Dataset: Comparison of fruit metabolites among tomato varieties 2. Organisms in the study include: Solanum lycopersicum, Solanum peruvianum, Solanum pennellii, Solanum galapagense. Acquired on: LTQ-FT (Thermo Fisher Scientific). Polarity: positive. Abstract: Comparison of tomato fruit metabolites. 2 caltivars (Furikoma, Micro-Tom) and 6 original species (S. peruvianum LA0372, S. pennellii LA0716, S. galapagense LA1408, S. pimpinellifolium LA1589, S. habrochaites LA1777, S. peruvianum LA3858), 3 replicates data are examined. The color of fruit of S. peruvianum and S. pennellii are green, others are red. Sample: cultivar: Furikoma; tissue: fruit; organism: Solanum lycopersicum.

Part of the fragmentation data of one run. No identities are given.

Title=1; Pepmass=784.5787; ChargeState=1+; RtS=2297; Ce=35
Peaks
387.3287:44;409.9881:17;478.4847:20;502.0653:27;503.4639:59;504.4324:46;521.4053:50;522.3636:32;553.3515:27;599.3389:100
638.7829:17;643.5115:62;698.3569:16;767.1710:36
$$$$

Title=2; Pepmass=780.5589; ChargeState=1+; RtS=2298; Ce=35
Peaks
500.4590:100;501.1805:6;502.5374:70;518.3411:21;520.3550:22;545.9705:12;548.2648:16;589.8255:10;597.3687:21;600.4487:16
697.4210:14;721.3601:7;722.5177:8;762.2723:8
$$$$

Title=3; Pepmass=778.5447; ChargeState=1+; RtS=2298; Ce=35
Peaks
491.2015:13;500.3685:100;516.2932:14;518.4924:25;584.5262:6;595.1089:10;597.4936:13;611.2704:15;618.3162:12;637.9683:9
644.4346:13;680.3116:12;742.8289:10;760.7126:12
$$$$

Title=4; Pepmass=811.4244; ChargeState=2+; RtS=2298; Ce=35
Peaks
666.2593:14;680.0049:26;680.6271:47;722.9611:18;728.2220:7;736.7685:100;737.4391:34;788.4819:25;793.6371:12;1066.4919:7
1164.4680:7;1165.4929:21;1166.5171:7;1222.4966:7
$$$$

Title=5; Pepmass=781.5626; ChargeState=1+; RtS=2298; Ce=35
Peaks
471.4708:30;500.4363:93;501.2401:100;503.5859:60;519.5010:46;520.3862:47;642.6644:27;665.9733:33;683.5882:26;697.5197:24
698.6418:25;709.9393:41;721.8841:41;763.7082:24
$$$$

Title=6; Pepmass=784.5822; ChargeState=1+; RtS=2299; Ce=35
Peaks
485.3155:33;502.3694:47;504.4803:46;522.3047:78;524.2109:97;599.3186:59;610.2051:72;643.4346:100;678.3936:67;686.5245:30
716.3565:32;725.1237:36;725.7283:31;766.4636:64
$$$$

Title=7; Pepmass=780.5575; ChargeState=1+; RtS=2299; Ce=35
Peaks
293.9044:11;500.2747:100;501.3571:11;502.4097:34;518.2634:18;518.9684:6;520.4322:63;597.4610:21;626.4917:8;641.6240:19
682.4067:10;691.3722:10;718.7371:7;721.1094:15
$$$$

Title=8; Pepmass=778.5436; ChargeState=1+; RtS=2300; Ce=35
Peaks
436.6821:9;442.9125:6;469.2183:11;500.4316:88;514.4312:11;518.2715:71;554.0541:100;677.7292:6;727.4984:46;760.0793:15
$$$$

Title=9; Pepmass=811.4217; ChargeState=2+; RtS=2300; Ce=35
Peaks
666.3443:12;680.3465:54;722.7913:10;728.1259:6;736.8085:100;737.5615:25;788.2484:15;788.9628:6;793.6853:12;1066.4587:5
1164.4802:8;1165.5486:17;1166.5148:6;1222.5374:6
$$$$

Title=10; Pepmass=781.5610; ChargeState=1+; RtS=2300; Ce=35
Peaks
442.0580:21;463.4363:49;500.7316:78;501.5093:100;502.2063:30;503.3097:91;518.4553:35;520.3783:73;521.4615:37;565.3150:20
683.7090:34;732.0041:24;762.4846:75;763.4216:33
$$$$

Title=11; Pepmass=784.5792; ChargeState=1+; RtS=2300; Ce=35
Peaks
307.8095:46;387.3356:24;412.4789:41;503.3081:72;504.3914:68;506.5787:31;521.3388:34;599.5505:81;603.8247:21;643.3787:100
688.3834:33;725.0356:21;743.3367:38;766.2563:64
$$$$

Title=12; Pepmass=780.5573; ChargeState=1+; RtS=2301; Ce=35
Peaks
350.3949:8;483.8973:9;500.2672:100;502.2205:30;518.4778:47;547.8674:11;572.4133:9;595.4761:9;597.4642:17;604.5106:7
679.4606:7;697.6230:14;730.4643:6;762.2864:15
$$$$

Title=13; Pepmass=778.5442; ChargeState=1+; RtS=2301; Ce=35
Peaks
444.2767:10;477.3128:6;497.2622:8;500.3773:100;518.4130:18;553.7324:63;595.5282:55;635.1863:9;637.6236:10;649.6817:22
672.9666:12;714.4176:6;728.5815:11;761.1823:12
$$$$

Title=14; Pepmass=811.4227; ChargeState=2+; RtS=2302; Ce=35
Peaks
666.1848:12;680.3560:65;681.3578:5;723.0092:12;728.0002:7;736.7707:100;737.4839:32;788.4577:18;793.9992:8;1066.4404:10
1164.5537:10;1165.5156:17;1166.6023:6;1222.5149:8
$$$$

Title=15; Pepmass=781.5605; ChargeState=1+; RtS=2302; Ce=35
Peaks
446.0035:25;457.2484:31;500.8872:90;501.5898:34;502.3828:72;503.6727:25;520.2607:100;521.2687:54;573.3959:19;597.8806:31
682.2355:54;683.6435:16;698.6124:34;763.4533:97
$$$$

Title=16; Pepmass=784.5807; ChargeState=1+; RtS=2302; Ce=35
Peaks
387.0831:34;389.4227:21;462.8163:18;468.1476:22;474.3352:26;503.3842:85;521.4296:31;522.3439:33;553.3588:51;555.3950:19
599.5316:83;600.5627:42;643.6146:100;766.4147:50
$$$$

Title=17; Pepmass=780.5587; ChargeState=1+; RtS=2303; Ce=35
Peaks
339.3183:14;412.9943:17;500.3682:100;501.3187:27;502.2827:88;518.3163:15;520.0010:36;520.6046:16;550.1161:38;588.9570:9
596.5677:16;663.1614:9;697.1114:16;721.6822:10
$$$$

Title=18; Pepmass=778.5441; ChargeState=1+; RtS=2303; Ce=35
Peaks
293.3500:10;317.1611:8;432.3636:8;500.4225:93;518.4044:100;553.8918:58;575.5540:5;698.8633:11;719.7198:7;728.3467:9
732.7393:8;736.8459:8;755.0175:22;760.2217:10
$$$$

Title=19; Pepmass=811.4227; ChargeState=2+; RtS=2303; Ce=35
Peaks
666.2141:8;666.9509:4;680.2567:38;681.0401:13;722.9671:12;727.9991:4;736.8951:100;737.8931:7;788.5323:16;793.6407:8
1066.4111:7;1164.4949:7;1165.5485:16;1222.5692:6
$$$$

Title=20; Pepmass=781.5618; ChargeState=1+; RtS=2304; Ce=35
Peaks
310.0554:18;469.3581:34;500.3859:74;501.3116:82;502.3635:90;503.3640:100;519.4790:55;520.3130:30;619.2192:22;630.2091:19
671.6154:37;683.4799:55;684.3808:21;763.0323:20
$$$$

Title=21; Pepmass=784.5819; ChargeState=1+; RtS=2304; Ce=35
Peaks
460.7250:50;503.3548:85;504.1802:53;520.3856:43;522.4727:59;553.4861:63;569.2278:96;599.4520:59;601.2510:43;638.0559:44
643.5383:100;728.2895:60;747.9348:60;766.5074:58
$$$$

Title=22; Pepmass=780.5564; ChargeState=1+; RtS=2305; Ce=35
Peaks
242.9558:14;364.9700:12;455.1638:12;476.1516:17;500.3070:57;502.3239:100;518.4469:37;520.6163:18;620.4373:17;639.3635:14
664.2170:18;682.2795:21;721.1356:30;762.8198:10
$$$$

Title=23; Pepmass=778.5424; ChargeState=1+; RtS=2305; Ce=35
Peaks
455.3701:12;466.1131:8;467.4732:4;499.1408:5;500.4529:100;518.2687:38;553.5208:39;558.7177:17;566.4488:14;595.3792:7
671.7599:13;680.7089:7;720.3839:7;759.7042:5
$$$$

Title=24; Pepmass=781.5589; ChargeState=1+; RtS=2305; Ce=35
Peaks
351.1235:19;481.3166:19;500.0068:33;501.9725:100;519.1775:20;521.4600:20;542.3046:32;549.9808:24;566.5729:40;652.4327:33
683.6849:38;698.5646:29;753.5885:41;763.3669:38
$$$$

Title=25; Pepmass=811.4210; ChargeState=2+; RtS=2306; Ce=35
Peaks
666.2907:16;680.2200:48;680.9781:16;722.7553:12;728.1837:8;736.7780:100;737.4858:33;788.5063:29;793.8251:13;1065.4424:5
1066.3965:6;1164.4286:8;1165.4624:20;1222.5419:8
$$$$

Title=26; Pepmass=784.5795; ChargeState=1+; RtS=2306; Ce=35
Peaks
439.4378:19;502.3383:100;504.3969:62;521.5176:27;522.5343:33;553.8010:29;599.3466:54;622.4000:21;638.4545:57;643.5656:57
696.4557:20;727.7564:20;756.4256:25;766.3253:42
$$$$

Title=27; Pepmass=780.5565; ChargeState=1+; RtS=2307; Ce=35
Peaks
337.1537:6;383.2878:6;500.3651:100;501.4553:26;502.4017:39;518.3191:35;519.6063:7;520.4120:31;549.0291:9;555.2066:19
561.5101:9;582.4443:7;597.2870:15;686.5503:22
$$$$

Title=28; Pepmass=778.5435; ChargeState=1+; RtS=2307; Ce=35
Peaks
267.1852:6;500.3455:100;518.3950:77;551.5156:9;552.2351:26;553.9961:44;561.1830:5;563.3413:7;614.7871:11;662.1043:12
693.0256:6;727.4907:15;741.8920:6;746.5561:12
$$$$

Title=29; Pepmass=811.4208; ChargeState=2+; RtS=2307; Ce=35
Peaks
666.2443:9;680.2324:42;680.9720:10;722.9922:12;728.1434:5;736.9317:100;737.9542:5;788.2679:10;788.9464:6;793.6594:8
1066.4871:6;1164.4336:6;1165.5763:14;1222.4912:7
$$$$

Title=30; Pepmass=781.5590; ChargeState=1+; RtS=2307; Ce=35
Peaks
396.4455:61;500.3116:100;501.2629:75;502.3293:24;518.2615:40;519.3596:44;521.4923:33;527.4314:24;550.4242:47;671.5101:40
683.8743:30;722.3096:90;749.7196:44;763.1080:48
$$$$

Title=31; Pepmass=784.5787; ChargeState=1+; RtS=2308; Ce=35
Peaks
365.9201:21;502.2922:62;503.2498:38;520.1871:21;521.4092:22;522.4030:47;599.2740:100;604.4428:21;606.2930:19;634.1676:19
638.5972:85;639.2725:21;643.4947:37;766.2746:38
$$$$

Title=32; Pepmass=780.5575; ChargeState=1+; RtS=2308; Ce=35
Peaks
500.4626:79;501.5843:35;502.3765:100;505.0580:15;518.6504:27;519.2891:6;520.3100:59;548.1462:24;597.2468:7;630.4547:10
682.8041:42;710.6696:11;722.4587:8;738.5306:28
$$$$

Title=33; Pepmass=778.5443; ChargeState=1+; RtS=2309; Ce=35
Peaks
359.3397:14;468.7908:22;498.8394:17;500.3574:99;518.3255:100;553.4348:87;595.3913:16;635.6478:9;663.7551:7;732.7237:11
744.6126:8;758.0092:7;760.4606:10;761.4144:6
$$$$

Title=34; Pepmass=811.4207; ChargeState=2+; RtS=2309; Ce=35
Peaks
666.1581:10;680.2557:35;680.9267:11;722.9995:12;736.9034:100;737.8937:5;788.4804:14;793.5525:7;802.2407:4;1066.5114:5
1164.5526:6;1165.5564:15;1166.5205:5;1222.5126:7
$$$$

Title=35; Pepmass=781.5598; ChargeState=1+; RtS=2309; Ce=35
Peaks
500.5059:43;501.2993:36;502.3301:75;503.3061:27;520.5355:73;521.3429:100;596.3901:23;598.4117:34;652.3469:27;693.1520:27
698.2437:33;707.9693:66;735.3497:24;764.4842:19
$$$$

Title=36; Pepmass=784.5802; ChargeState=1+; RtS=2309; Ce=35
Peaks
387.4753:24;502.4114:29;503.4943:24;504.4520:23;520.2375:33;521.5975:26;522.3521:33;528.4180:33;553.7686:41;598.9252:21
599.5342:80;638.4594:100;643.4244:84;766.5571:25
$$$$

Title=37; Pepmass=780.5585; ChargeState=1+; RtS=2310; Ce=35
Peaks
448.9758:6;500.4109:100;502.4470:60;520.2563:52;525.7701:10;554.1290:33;636.4080:21;639.5401:7;663.3653:9;679.7484:16
697.5629:23;761.6401:10;762.3160:19;763.4709:6
$$$$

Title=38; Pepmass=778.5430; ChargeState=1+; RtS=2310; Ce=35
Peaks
336.2708:10;500.4556:55;518.4017:27;553.5140:100;639.3950:16;680.5966:7;694.1293:4;746.5316:9;759.7811:29;761.0203:4
769.6216:5
$$$$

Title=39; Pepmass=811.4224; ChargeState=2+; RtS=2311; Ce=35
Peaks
666.2183:15;680.2091:45;681.0222:14;722.7224:9;723.4011:6;736.7646:100;737.5801:31;788.3892:18;789.1749:5;794.1123:6
1066.4751:7;1164.6675:10;1165.5741:21;1222.4989:6
$$$$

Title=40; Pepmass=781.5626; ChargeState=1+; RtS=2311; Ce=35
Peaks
470.2642:16;500.4086:100;501.4001:34;502.4678:29;503.4790:70;517.1597:24;520.5090:38;521.4010:36;598.5496:32;621.4195:22
650.6278:23;683.5827:20;698.4189:75;699.3125:17
$$$$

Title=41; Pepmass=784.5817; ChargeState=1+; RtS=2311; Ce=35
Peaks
364.2956:32;443.3185:18;455.3708:23;502.5972:100;503.4798:50;504.4918:18;508.2597:23;520.1863:28;522.3665:26;599.5168:83
638.5397:51;643.5605:66;654.4991:18;766.3174:39
$$$$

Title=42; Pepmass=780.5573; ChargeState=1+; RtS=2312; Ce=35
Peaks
243.3065:19;456.4788:15;469.4006:14;496.3781:14;499.7059:23;500.3659:100;502.2272:93;520.4722:63;524.2093:14;590.9245:18
597.4953:13;610.3631:14;646.1622:12;697.4120:31
$$$$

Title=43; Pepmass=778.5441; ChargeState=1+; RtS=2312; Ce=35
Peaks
500.3851:100;502.2414:5;518.3436:49;554.4074:61;595.3568:17;634.5323:7;635.6796:6;678.4886:8;680.2868:7;687.8195:16
760.5316:6
$$$$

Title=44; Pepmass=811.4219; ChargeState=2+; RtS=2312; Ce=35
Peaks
666.3110:16;679.8882:16;680.5831:46;722.8109:10;723.5576:5;736.3314:11;737.0256:100;788.4912:25;793.6171:11;1066.4614:7
1164.4667:9;1165.4895:17;1166.5127:4;1222.6062:9
$$$$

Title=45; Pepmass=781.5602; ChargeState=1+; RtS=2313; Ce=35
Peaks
297.7339:28;441.8271:17;442.9240:18;500.2338:34;502.2046:26;519.5834:44;520.4263:100;521.4281:23;550.3780:17;683.5394:21
707.0320:24;722.0997:19;749.4069:31;764.5126:17
$$$$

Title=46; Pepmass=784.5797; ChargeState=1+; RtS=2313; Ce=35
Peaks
502.3813:100;503.3682:88;504.3970:46;521.3051:49;522.3026:50;546.6056:38;599.5554:56;622.6174:93;643.6802:39;644.9501:41
720.4271:44;739.3647:37;752.1492:29;766.6695:45
$$$$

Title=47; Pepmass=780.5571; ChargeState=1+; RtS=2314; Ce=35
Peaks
302.3448:9;303.3502:14;500.4199:100;501.4429:72;502.4797:44;518.4152:44;519.4539:16;520.2537:23;594.5583:13;597.5320:25
662.3199:10;697.6375:36;750.0231:13;762.4791:14
$$$$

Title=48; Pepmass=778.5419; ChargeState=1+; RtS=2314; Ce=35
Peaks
469.4185:8;500.4788:100;518.3613:39;522.5992:5;534.4963:5;553.6746:40;595.5256:7;732.3517:4;752.8742:6;755.2451:16
760.3526:5;761.0116:12
$$$$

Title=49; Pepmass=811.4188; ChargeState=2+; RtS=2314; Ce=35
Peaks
666.1685:10;680.1967:35;680.8942:11;722.8399:9;728.5040:4;736.9315:100;737.9461:5;788.4911:18;793.6125:7;1066.4773:8
1164.4348:7;1165.4783:15;1222.5073:6
$$$$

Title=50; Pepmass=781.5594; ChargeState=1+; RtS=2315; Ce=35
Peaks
501.4413:78;502.3433:49;518.6162:48;519.2730:19;520.3335:42;521.3086:24;549.2225:100;556.3730:57;568.5175:20;653.7036:42
683.6376:40;698.2515:21;733.5699:27;737.3785:31
$$$$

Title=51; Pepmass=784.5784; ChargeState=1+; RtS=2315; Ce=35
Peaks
222.1030:26;391.2582:34;503.4720:31;520.5327:32;528.4814:42;553.5290:100;599.4448:75;611.5400:44;612.4120:23;622.5096:24
629.1770:35;643.3419:49;647.4077:51;767.3835:33
$$$$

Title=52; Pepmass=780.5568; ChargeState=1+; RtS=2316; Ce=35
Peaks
441.1926:18;478.6751:31;492.1648:15;500.4777:93;501.2463:36;502.2416:77;520.4066:100;548.5673:63;549.2466:16;609.0118:30
646.7239:13;664.3480:30;668.3876:23;721.4304:90
$$$$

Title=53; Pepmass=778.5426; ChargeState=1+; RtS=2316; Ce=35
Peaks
251.9802:18;357.2622:9;441.4050:16;500.4025:100;518.4146:45;577.4122:11;616.3787:12;619.8426:23;662.2961:11;711.2105:20
727.0966:19;759.8566:51;760.4583:19;761.5958:21
$$$$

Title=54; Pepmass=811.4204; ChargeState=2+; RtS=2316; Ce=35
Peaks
666.2300:13;680.2299:48;680.9997:11;722.7241:13;736.7781:100;737.5770:29;788.2986:15;788.9139:7;793.6363:13;1066.4445:8
1164.5975:8;1165.5630:18;1166.5022:6;1222.5240:6
$$$$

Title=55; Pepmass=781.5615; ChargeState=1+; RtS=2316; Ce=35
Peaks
501.5449:100;520.1857:32;521.4928:50;525.2246:21;527.2810:18;548.5350:49;597.9948:24;671.3376:25;683.5885:18;697.4225:27
721.4924:26;737.2455:44;755.3931:35;763.0407:26
$$$$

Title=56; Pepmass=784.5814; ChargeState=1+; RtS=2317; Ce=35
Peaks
387.3796:45;502.2938:65;504.5887:60;521.3899:43;522.3112:53;559.7914:100;599.3356:49;625.4102:35;643.3406:79;644.5402:62
686.4168:69;738.8850:34;766.4854:51;767.4454:34
$$$$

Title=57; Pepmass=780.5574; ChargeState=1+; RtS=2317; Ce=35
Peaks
403.8581:21;446.3170:20;500.3879:77;501.4796:29;502.4124:100;518.2386:26;520.4755:86;543.0273:30;597.7572:54;610.2580:38
680.6203:33;697.0040:29;762.5108:35;763.7176:30
$$$$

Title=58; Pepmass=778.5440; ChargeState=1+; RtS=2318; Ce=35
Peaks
375.1616:10;500.2667:100;518.2847:38;582.3050:42;598.7240:25;616.2677:8;649.3132:21;680.4962:8;746.6564:15;760.0856:23
$$$$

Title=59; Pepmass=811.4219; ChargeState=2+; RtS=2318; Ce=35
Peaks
666.2529:15;680.2589:50;681.0010:14;722.8035:12;723.4731:6;736.7728:100;737.4981:36;788.4503:26;794.0161:10;1065.4600:5
1164.4600:8;1165.5164:20;1166.5239:5;1222.5149:9
$$$$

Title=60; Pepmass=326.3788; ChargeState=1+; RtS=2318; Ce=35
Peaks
174.8459:13;233.2027:11;245.2168:17;260.0594:7;269.2340:10;270.2988:85;282.1699:100;298.3254:27
$$$$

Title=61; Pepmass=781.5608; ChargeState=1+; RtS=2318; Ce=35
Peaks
334.2828:39;500.3084:98;501.4423:100;503.5355:56;518.2563:65;521.2516:65;553.4946:72;597.6111:65;641.1700:37;683.6727:80
698.4626:81;707.0021:36;722.4606:46;736.1071:59
$$$$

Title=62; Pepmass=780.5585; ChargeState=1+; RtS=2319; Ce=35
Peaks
364.8002:15;500.4217:100;502.2811:42;518.3491:48;520.4985:23;526.2027:38;548.2243:60;596.6132:11;680.3167:14;682.5660:12
697.4697:29;721.4455:33;730.3317:20;763.4642:27
$$$$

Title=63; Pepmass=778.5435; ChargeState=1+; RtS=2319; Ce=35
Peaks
468.3794:9;500.4379:100;502.7846:8;503.8484:21;518.3239:45;521.3802:9;553.4200:50;615.2124:10;679.1187:14;719.3408:10
734.1630:12;750.9405:16;758.3220:21;760.3254:65
$$$$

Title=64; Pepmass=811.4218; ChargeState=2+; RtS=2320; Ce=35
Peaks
666.2344:13;680.2675:61;681.0241:16;722.8001:14;723.4922:7;736.7631:100;737.4844:32;788.5842:27;793.6154:9;1066.5135:8
1164.4941:10;1165.5193:17;1166.4965:7;1222.5837:10
$$$$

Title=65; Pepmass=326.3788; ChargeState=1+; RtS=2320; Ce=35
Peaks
184.1663:100;270.2409:11;282.1478:24;284.1369:7;308.2035:5;308.9899:7
$$$$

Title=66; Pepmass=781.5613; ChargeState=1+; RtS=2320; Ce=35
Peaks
455.7084:27;476.4584:52;500.7883:53;501.5286:100;502.4462:49;503.4220:66;519.7455:89;520.4447:56;521.3721:78;580.3902:27
588.8602:28;674.1816:31;683.6574:52;763.0440:95
$$$$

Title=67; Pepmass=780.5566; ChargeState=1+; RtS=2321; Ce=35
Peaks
493.6795:5;500.3771:82;501.3237:24;502.3544:100;518.5298:10;520.4545:12;597.6059:12;661.4820:7;697.5461:7;721.1879:30
722.5896:7;748.5309:9;762.0153:14;762.6973:26
$$$$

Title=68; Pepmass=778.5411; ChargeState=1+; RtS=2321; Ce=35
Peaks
473.0745:17;500.5021:100;518.1848:48;520.1713:26;540.1609:21;549.4922:33;553.5477:58;558.1841:42;575.6121:23;593.1714:54
595.2304:23;662.3796:52;703.7702:41;760.4262:20
$$$$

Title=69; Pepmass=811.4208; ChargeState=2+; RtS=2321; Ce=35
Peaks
666.5289:13;680.2498:54;680.9432:15;722.7724:13;728.6557:6;736.7097:100;737.4471:41;788.5145:28;794.0809:11;1066.5134:8
1164.4719:7;1165.5344:19;1166.5610:6;1222.5417:11
$$$$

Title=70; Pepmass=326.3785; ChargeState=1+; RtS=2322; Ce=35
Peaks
101.0069:5;215.1901:10;229.2077:11;251.1922:28;264.0247:4;269.1034:17;270.3315:36;282.0170:100;283.1419:8;284.2381:4
297.9129:4;308.3291:8
$$$$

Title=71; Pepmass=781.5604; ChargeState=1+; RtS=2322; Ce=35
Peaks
406.2784:27;500.4531:100;502.4089:77;503.5855:67;518.4373:28;520.4335:27;521.5301:44;578.4771:25;597.4816:24;626.4505:23
632.8035:38;653.2121:34;724.8054:72;728.8935:29
$$$$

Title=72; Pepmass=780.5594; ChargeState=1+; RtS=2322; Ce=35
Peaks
320.3656:10;500.3989:83;501.7009:62;502.4589:100;518.4513:52;519.3467:15;520.3030:81;528.5281:14;556.3177:29;621.9309:13
630.5023:14;671.2385:24;697.2972:21;762.6120:29
$$$$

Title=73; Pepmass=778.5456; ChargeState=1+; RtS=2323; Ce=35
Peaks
470.2855:9;500.3715:100;517.7146:24;518.5125:45;548.2020:9;553.7925:59;558.5140:9;588.3605:12;662.4215:10;708.6661:14
719.4523:32;728.4648:7;746.5865:10;762.0842:18
$$$$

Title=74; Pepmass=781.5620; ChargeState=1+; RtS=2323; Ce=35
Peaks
366.3212:27;457.4470:12;500.6094:60;501.3893:85;502.7004:30;503.3767:18;519.3360:32;520.1489:52;521.4070:100;683.6502:34
698.6667:25;706.6594:18;735.1685:12;763.1089:12
$$$$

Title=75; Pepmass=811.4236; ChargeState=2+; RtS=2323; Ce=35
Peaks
666.2172:13;680.2422:56;680.9892:18;722.7639:12;723.5138:8;736.7913:100;737.4676:35;788.4853:20;793.7261:12;1066.4924:8
1164.4569:9;1165.4670:23;1166.4612:7;1222.5294:8
$$$$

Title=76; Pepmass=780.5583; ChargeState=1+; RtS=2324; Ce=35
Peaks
379.0812:8;412.2845:8;441.1929:12;475.0944:11;500.3251:43;502.1003:100;519.7988:29;548.1286:16;572.2783:9;597.2817:25
600.5098:18;659.2919:23;698.2207:9;762.3950:10
$$$$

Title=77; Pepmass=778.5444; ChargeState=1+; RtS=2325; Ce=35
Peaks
335.3697:5;451.0439:16;485.1993:5;500.4080:65;504.4639:10;518.3277:100;553.3115:43;593.3677:15;595.6964:5;605.0040:22
637.6097:5;649.6361:9;700.6611:8;720.1425:10
$$$$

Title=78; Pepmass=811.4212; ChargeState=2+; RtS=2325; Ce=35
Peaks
666.1835:10;680.2226:45;680.9852:15;722.7900:12;728.1282:7;736.7609:100;737.4870:29;788.4399:17;793.7812:9;1066.5764:7
1164.4727:6;1165.4968:16;1166.5480:6;1222.5133:9
$$$$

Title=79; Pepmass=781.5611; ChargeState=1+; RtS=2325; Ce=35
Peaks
470.3290:20;500.5056:100;501.3267:24;502.4825:37;504.0887:25;518.3167:36;520.4028:75;521.1889:27;553.4553:80;617.6972:77
651.1627:23;683.2251:28;698.5020:21;715.4844:21
$$$$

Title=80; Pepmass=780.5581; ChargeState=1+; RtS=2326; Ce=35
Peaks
305.1573:27;396.2043:21;469.3032:18;500.4390:100;501.8998:49;502.5242:42;518.0068:30;519.3821:38;520.3721:62;659.3966:33
697.6396:36;721.3407:24;762.2813:30;763.2476:25
$$$$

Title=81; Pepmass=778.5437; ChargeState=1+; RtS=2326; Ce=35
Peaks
314.1057:4;443.9917:4;500.2190:100;518.5255:41;534.0106:6;548.4024:19;595.3154:6;678.2064:17;727.4861:16;749.6608:4
$$$$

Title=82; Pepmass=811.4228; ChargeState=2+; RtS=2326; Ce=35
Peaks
666.2098:16;680.2138:51;680.9140:19;723.0707:13;728.0997:7;736.7835:100;737.5649:31;788.2414:22;789.0365:9;793.7023:12
1164.4919:9;1165.4875:20;1166.5616:10;1222.4149:8
$$$$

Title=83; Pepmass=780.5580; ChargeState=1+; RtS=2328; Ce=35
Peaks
396.3303:18;488.3571:30;500.2316:100;502.1649:17;502.7774:15;513.0724:18;518.5692:26;519.5212:29;520.2770:17;529.3032:12
582.4463:18;595.5049:21;721.5577:12;729.5997:18
$$$$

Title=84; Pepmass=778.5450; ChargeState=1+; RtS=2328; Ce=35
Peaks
441.5034:22;444.3171:9;468.4249:8;500.3130:100;518.3441:60;553.7376:87;566.4370:20;595.1723:8;637.5273:20;692.6220:10
707.9305:35;732.1487:8;744.0945:6;761.1635:10
$$$$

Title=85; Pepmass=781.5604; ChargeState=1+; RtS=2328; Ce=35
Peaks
419.7613:26;478.6905:27;500.2751:36;501.1177:36;502.4614:92;503.4994:23;518.2938:46;521.2158:100;597.4210:29;681.5195:30
692.5401:23;694.0288:49;698.2881:22;763.3254:91
$$$$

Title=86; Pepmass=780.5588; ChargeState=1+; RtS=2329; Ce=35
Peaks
425.3892:23;500.5075:100;501.5570:36;502.2256:44;518.5021:30;520.3210:97;550.4736:17;566.3397:10;623.3864:22;659.7377:11
682.5554:16;704.1617:20;721.1913:42;763.4468:19
$$$$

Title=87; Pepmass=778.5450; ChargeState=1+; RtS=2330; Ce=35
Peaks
319.1484:12;329.2461:26;500.2661:100;518.4783:26;522.0798:33;553.6953:60;574.2716:19;595.0866:15;715.5396:18;727.8707:18
742.3520:27;746.2545:75;755.3156:18;760.7846:24
$$$$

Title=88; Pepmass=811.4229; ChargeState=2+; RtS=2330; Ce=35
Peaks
666.5474:11;680.3831:46;681.5070:4;722.9482:13;736.9601:100;788.3410:11;789.0810:7;793.7173:8;1066.5106:6;1164.4658:5
1165.4667:14;1166.5706:4;1222.4969:7
$$$$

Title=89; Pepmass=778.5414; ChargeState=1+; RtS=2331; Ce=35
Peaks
404.1990:15;491.5654:46;500.3030:100;518.1943:95;526.3362:14;553.7307:96;595.3484:25;637.0140:27;660.1806:16;668.3512:36
722.3888:14;727.5668:46;746.4872:28;760.3107:15
$$$$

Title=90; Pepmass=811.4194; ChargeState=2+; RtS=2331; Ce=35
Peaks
666.2886:13;667.0078:4;680.2656:47;681.0536:13;722.9507:14;728.4661:6;736.7786:100;737.4893:26;788.5157:20;794.0883:7
1066.5322:7;1164.4670:7;1165.5081:18;1222.4712:5
$$$$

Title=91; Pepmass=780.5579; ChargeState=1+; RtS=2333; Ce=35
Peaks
308.3402:24;441.1801:16;484.2732:14;502.5147:100;518.4429:74;520.4944:24;597.3610:15;600.4562:28;618.6224:16;659.3275:37
663.2070:18;697.5043:27;709.3339:16;761.5263:24
$$$$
